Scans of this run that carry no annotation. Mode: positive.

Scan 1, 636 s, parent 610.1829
355.059	100
284.996	57
299.048	46
239.080	45
356.059	43
167.034	31
357.059	30
607.392	27
266.983	26
149.019	25
221.066	21
281.036	20
300.048	17
416.033	17
73.011	14
240.079	13
415.028	13
285.996	11
418.990	11
301.048	11
608.407	10
419.993	10
379.177	9
359.025	9
326.954	9
373.074	8
400.979	7
222.071	7
268.986	7
345.960	6
401.981	6
607.301	5
283.036	5
151.021	5
344.969	5
286.996	5

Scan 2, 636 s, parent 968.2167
239.077	100
594.935	86
149.019	79
167.032	73
683.008	53
299.049	52
221.067	46
595.933	44
596.934	40
147.040	39
460.947	38
771.083	35
534.972	35
668.956	33
684.010	31
608.990	31
549.018	28
670.953	28
669.955	27
225.024	25
359.020	25
685.007	25
355.060	25
73.011	24
478.957	23
415.032	23
609.988	22
686.008	20
418.989	19
772.085	19
474.999	17
610.984	17
240.080	16
241.076	16
281.037	15
597.941	15

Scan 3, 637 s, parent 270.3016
270.301	100
186.201	33
226.233	10
227.240	4
268.250	3

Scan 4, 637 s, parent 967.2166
239.079	100
167.032	77
594.935	74
149.019	65
683.008	62
595.936	50
221.067	44
299.049	43
668.956	41
684.006	37
669.955	37
608.993	37
596.934	33
685.006	33
225.025	33
771.081	33
534.966	31
147.040	30
478.956	27
355.059	24
460.946	22
772.084	22
240.079	22
670.960	21
474.997	21
609.990	20
549.018	19
359.018	18
773.078	18
281.038	18
418.990	15
168.033	15
415.031	15
222.067	14
73.011	14
535.969	13

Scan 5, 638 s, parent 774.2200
237.063	100
299.049	97
355.060	49
429.083	38
359.019	38
503.101	36
281.038	36
415.033	27
239.075	20
430.083	19
238.064	18
356.060	16
341.004	15
300.048	15
416.033	15
360.021	15
504.108	14
149.022	12
181.050	11
225.025	10
519.099	10
505.104	10
357.058	9
361.015	9
167.031	9
282.040	9
301.049	8
221.068	7
163.035	7
343.000	7
417.025	7
344.969	6
431.080	6
147.042	6
311.087	6
284.992	6

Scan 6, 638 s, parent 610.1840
355.060	100
299.049	47
284.998	41
239.077	35
356.059	31
418.986	30
357.057	24
607.393	19
266.984	18
167.031	16
281.039	16
300.049	15
608.401	15
221.065	13
415.030	13
149.020	12
240.081	11
303.007	10
73.011	9
147.039	9
400.977	9
222.067	9
379.184	7
344.963	6
418.027	6
416.037	6
267.990	6
225.025	6
346.965	5
286.998	5
373.067	5
223.046	5
345.972	5
241.073	5
420.996	4
371.084	4

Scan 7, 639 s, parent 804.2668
237.062	100
238.063	23
239.061	11
311.086	6
312.088	3
163.036	1
181.049	1
240.060	1
355.061	1
299.050	1
313.087	1
223.046	1

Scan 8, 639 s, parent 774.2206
237.062	100
299.048	80
355.059	46
359.021	43
429.082	33
356.061	28
281.038	28
238.063	24
503.102	24
239.076	23
430.081	20
415.029	19
300.050	19
360.022	17
167.032	17
311.087	15
504.105	15
221.067	15
181.049	13
284.996	13
416.029	13
163.036	11
505.102	10
301.045	9
147.038	9
149.020	9
417.032	8
474.994	8
225.028	8
282.037	8
297.033	7
344.971	7
431.084	6
357.054	6
506.103	6
369.106	6

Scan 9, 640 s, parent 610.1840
355.061	100
356.061	42
299.049	38
239.079	27
284.997	24
281.037	22
607.394	21
221.064	18
357.058	17
266.983	16
418.989	15
149.018	15
167.034	12
240.080	12
147.038	12
400.982	11
225.025	11
286.998	10
379.182	9
401.981	9
73.011	8
415.033	7
419.988	7
344.963	6
241.079	6
303.009	6
142.913	6
300.047	6
267.985	5
301.046	5
285.996	5
358.057	5
327.953	4
222.070	4
268.974	4
227.019	4

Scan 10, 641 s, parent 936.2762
355.061	100
237.062	42
371.093	35
356.061	29
299.048	29
429.083	29
359.018	27
445.116	16
281.038	15
284.997	14
360.022	12
300.050	12
373.080	11
372.092	11
491.061	11
430.082	9
341.008	9
357.056	9
936.278	9
809.216	9
811.214	8
238.063	8
415.029	8
295.093	8
223.047	8
361.022	7
864.504	7
297.068	7
468.099	6
225.028	6
266.982	6
431.084	6
446.125	5
503.103	5
869.221	5
467.091	5

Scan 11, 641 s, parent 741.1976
299.050	100
359.020	39
281.037	31
239.078	27
149.019	25
300.049	23
355.061	19
415.031	18
167.032	16
225.025	16
416.031	15
341.009	15
360.020	14
301.046	14
221.067	13
429.079	11
147.041	11
282.039	10
344.969	10
284.997	10
73.011	10
361.015	8
357.058	7
342.005	6
503.097	6
430.083	6
240.077	6
356.064	5
283.034	5
417.025	5
343.003	5
150.023	4
222.061	4
151.017	4
148.045	4
505.108	3

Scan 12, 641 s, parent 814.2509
237.062	100
311.086	30
238.063	23
811.466	19
239.076	18
811.223	17
299.050	15
181.050	14
163.036	13
355.061	12
225.024	12
312.089	11
812.221	11
812.466	10
221.065	8
359.021	8
149.019	8
313.085	7
190.051	5
356.061	5
281.036	4
167.032	4
240.075	4
589.478	4
300.052	4
429.083	4
182.049	4
385.111	3
533.150	3
207.012	3
430.082	3
810.227	3
241.021	3
295.086	3
147.041	3
164.040	3

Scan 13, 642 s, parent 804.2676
237.063	100
238.063	21
239.060	10
311.086	7
312.086	3
223.045	2
240.060	1
181.049	1
163.036	1
299.049	1

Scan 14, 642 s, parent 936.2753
355.061	100
237.063	67
429.082	46
371.092	45
299.049	33
356.061	32
359.020	32
430.083	18
445.114	15
223.047	15
284.996	14
357.059	12
360.019	11
238.061	11
341.008	11
431.080	10
281.038	10
372.099	9
300.050	9
297.069	9
239.078	9
225.025	8
167.033	8
361.018	8
373.085	7
446.113	6
503.105	6
415.032	5
301.045	5
933.177	5
285.993	4
342.009	4
491.058	4
149.020	4
266.984	4
447.112	3

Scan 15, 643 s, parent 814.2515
237.063	100
311.087	32
238.063	32
239.075	20
299.050	19
181.050	18
811.221	17
225.026	16
811.465	16
355.060	15
163.037	14
312.087	13
812.219	12
812.468	9
149.020	9
167.031	9
190.050	7
359.018	7
221.066	7
281.036	7
429.083	6
240.076	5
589.480	5
284.997	5
755.222	5
300.051	4
533.157	4
241.021	3
313.084	3
295.088	3
385.110	3
73.011	3
147.039	3
356.060	3
534.148	3
555.224	3

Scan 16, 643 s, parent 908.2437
355.060	100
371.092	43
299.049	36
359.020	32
356.061	31
429.083	25
223.046	20
357.059	16
372.092	14
445.114	14
297.070	12
430.083	11
360.019	10
373.086	10
284.996	10
341.006	9
300.050	9
281.038	8
431.080	7
225.027	7
446.115	6
301.048	5
361.017	5
447.110	4
224.047	4
282.037	3
358.059	3
298.069	3
266.984	3
167.034	3
837.485	3
374.080	2
149.020	2
342.009	2
73.011	2
415.031	2

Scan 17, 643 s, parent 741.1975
299.048	100
359.018	47
281.037	37
300.050	34
239.078	30
415.029	25
149.019	24
355.060	22
167.032	22
225.026	21
341.008	17
301.046	15
344.970	15
282.036	13
429.080	12
361.020	11
221.067	9
416.030	9
360.013	8
356.059	8
284.997	8
503.103	7
417.029	7
147.040	7
150.019	6
345.966	6
73.009	5
226.024	5
342.009	5
504.109	5
207.013	5
240.080	5
430.080	5
241.075	4
266.986	4
227.017	4

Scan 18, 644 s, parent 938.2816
355.060	100
237.062	57
371.093	40
356.061	35
429.083	34
359.020	33
299.049	28
357.058	21
372.094	17
430.085	15
445.114	15
284.996	14
238.063	13
360.020	12
223.046	12
341.008	11
281.038	11
431.082	9
239.075	8
300.049	8
373.082	8
361.015	7
297.070	6
225.026	6
446.115	5
415.030	5
358.058	5
167.032	5
447.114	5
149.020	4
221.066	4
266.985	4
342.009	3
311.087	3
224.047	3
301.047	3

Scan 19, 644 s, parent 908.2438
355.060	100
371.092	44
299.049	37
356.061	32
359.020	29
429.083	28
223.046	23
357.060	20
372.093	17
445.115	16
281.038	13
284.998	13
297.070	13
341.008	10
373.087	10
430.083	9
360.020	9
300.051	7
225.026	7
431.083	6
446.115	6
301.047	5
447.112	5
224.046	5
361.020	5
285.997	4
167.033	4
342.009	3
266.984	3
374.085	3
415.029	3
358.059	3
149.021	3
282.037	3
298.072	3
286.993	3

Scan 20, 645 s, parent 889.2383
355.061	100
359.019	90
429.082	64
239.078	59
299.049	58
356.061	39
225.025	35
430.083	27
341.008	26
360.019	25
221.067	24
284.996	23
149.019	20
167.032	20
357.058	19
300.049	19
415.030	17
361.018	16
431.080	16
281.037	15
240.079	12
147.040	10
342.010	10
301.047	10
207.012	9
295.091	9
418.986	8
266.985	8
226.026	7
343.007	7
241.077	6
73.011	6
344.965	5
416.031	5
222.068	5
91.024	5

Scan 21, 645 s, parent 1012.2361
943.246	100
944.248	85
945.245	83
447.086	59
946.247	43
541.117	42
542.119	22
947.246	21
448.086	20
543.117	16
521.107	15
373.065	13
615.139	13
449.083	10
467.097	10
948.246	6
616.141	6
522.111	6
468.096	5
374.061	5
617.134	5
523.108	4
544.119	4
299.042	3
225.014	3
375.062	3
469.093	3
450.085	3
949.246	2
967.237	2
618.132	2
524.114	2
545.118	1
690.159	1
239.076	1
689.154	1

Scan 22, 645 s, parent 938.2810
355.060	100
237.062	56
371.092	42
429.083	37
356.061	33
359.019	31
299.049	30
357.059	18
372.093	15
430.083	14
284.996	13
445.114	13
223.046	12
238.063	12
341.008	11
281.037	10
360.020	10
373.083	9
431.081	8
239.075	8
300.050	7
297.070	7
446.115	6
225.025	6
361.017	6
149.020	5
167.032	5
415.030	4
503.103	4
311.085	4
266.983	4
285.996	4
221.066	3
301.047	3
358.058	3
73.010	3

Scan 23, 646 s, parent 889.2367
355.060	100
359.019	84
429.082	65
299.049	58
239.078	56
356.061	38
225.025	35
341.007	30
430.083	26
360.020	25
221.066	24
167.032	24
284.996	24
281.038	19
149.019	19
357.059	19
431.081	18
361.016	17
300.049	17
415.031	16
240.079	11
342.008	10
147.040	10
418.986	10
301.049	9
73.010	9
344.965	7
241.075	7
207.011	6
295.090	6
285.996	6
266.984	6
343.003	6
226.026	6
400.975	6
416.030	5

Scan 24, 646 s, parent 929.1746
929.173	100
863.495	7
355.060	5
429.081	5
299.045	4
491.052	4
467.094	3
239.079	3
372.091	2
356.061	2
225.030	2
343.019	2
417.025	2
430.081	2
281.037	2
864.505	1
167.030	1

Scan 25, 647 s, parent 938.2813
355.060	100
237.062	58
371.092	37
429.082	37
359.019	34
356.062	34
299.049	29
357.059	18
430.082	15
445.113	14
372.092	14
284.996	14
238.064	12
223.046	11
341.007	11
360.019	10
281.037	9
431.080	9
373.088	9
300.050	8
239.074	7
446.114	7
297.069	6
361.017	6
225.025	5
415.031	4
447.111	4
149.019	4
301.048	4
311.086	4
266.983	4
167.032	4
358.059	4
342.009	4
503.103	3
73.010	3

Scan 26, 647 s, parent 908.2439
355.060	100
371.092	43
299.049	38
356.061	36
359.019	31
429.082	27
223.046	23
357.058	19
372.093	17
445.114	15
284.996	14
297.069	13
430.083	12
281.038	12
341.007	10
373.087	10
360.019	9
300.051	8
225.026	8
361.017	6
431.081	6
446.115	5
301.046	5
266.984	4
224.046	4
358.059	4
149.020	4
282.037	3
447.111	3
285.997	3
298.073	3
415.031	3
374.086	3
167.032	2
342.006	2
73.011	2

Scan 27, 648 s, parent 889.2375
355.060	100
359.019	74
429.082	67
239.078	55
299.049	55
356.061	33
341.008	31
225.025	30
221.066	28
360.019	26
430.084	26
357.059	20
284.996	20
281.037	19
149.019	18
167.032	18
431.080	15
361.016	15
300.049	15
415.030	13
240.079	11
342.007	10
418.988	9
147.041	8
301.048	7
266.984	7
207.013	7
400.977	7
295.090	6
73.010	6
226.026	6
241.075	6
343.004	6
416.030	6
344.966	6
373.072	5

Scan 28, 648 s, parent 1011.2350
943.248	100
944.247	99
945.247	83
447.086	55
541.119	46
946.247	44
542.118	25
448.086	21
947.245	17
373.063	15
521.110	15
615.139	14
543.115	14
449.083	13
467.097	10
522.109	8
616.138	7
948.245	6
544.117	6
617.140	5
523.107	5
468.099	4
225.019	4
469.095	4
450.087	3
374.068	3
618.139	2
689.158	2
299.041	2
375.060	2
545.114	2
150.992	2
965.237	2
949.236	1
966.228	1
946.137	1

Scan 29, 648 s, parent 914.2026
914.200	100
355.061	89
357.059	83
356.062	64
299.050	37
372.093	31
223.046	30
373.089	29
359.020	29
358.059	26
431.081	25
301.047	24
371.091	24
361.018	21
300.050	21
360.018	19
284.995	18
430.082	17
224.047	14
429.084	14
447.114	13
281.036	13
285.996	13
374.090	12
359.055	11
432.081	11
283.037	11
286.996	10
342.007	10
225.031	9
297.071	9
375.081	9
341.005	9
448.113	9
362.018	8
343.002	8

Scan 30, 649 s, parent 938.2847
355.061	100
237.063	61
371.092	37
429.083	36
359.019	35
356.061	33
299.049	32
357.060	19
284.997	15
430.083	15
445.114	14
372.093	13
223.046	13
238.064	13
341.008	11
281.038	10
360.021	10
431.082	9
373.085	9
300.050	9
239.073	8
225.025	7
297.070	7
446.116	6
361.018	6
301.047	6
149.020	6
415.030	5
167.032	5
311.087	4
358.061	4
221.066	4
285.998	4
266.983	3
503.103	3
447.112	3

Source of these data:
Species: Rivulariaceae (cyanobacteria)
Mass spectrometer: maXis
Study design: Extracts and solid-phase extraction (SPE) fractions of cyanobacteria (Rivulariaceae) were analysed by LC-MS/MS for molecular networking. The runs include crude extracts, SPE fractions, methanol blanks and QC samples; no treatment comparison is designed.
Method: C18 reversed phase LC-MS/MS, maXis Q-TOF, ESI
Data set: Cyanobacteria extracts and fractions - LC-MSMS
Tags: Rivulariaceae, Cyanobacteria
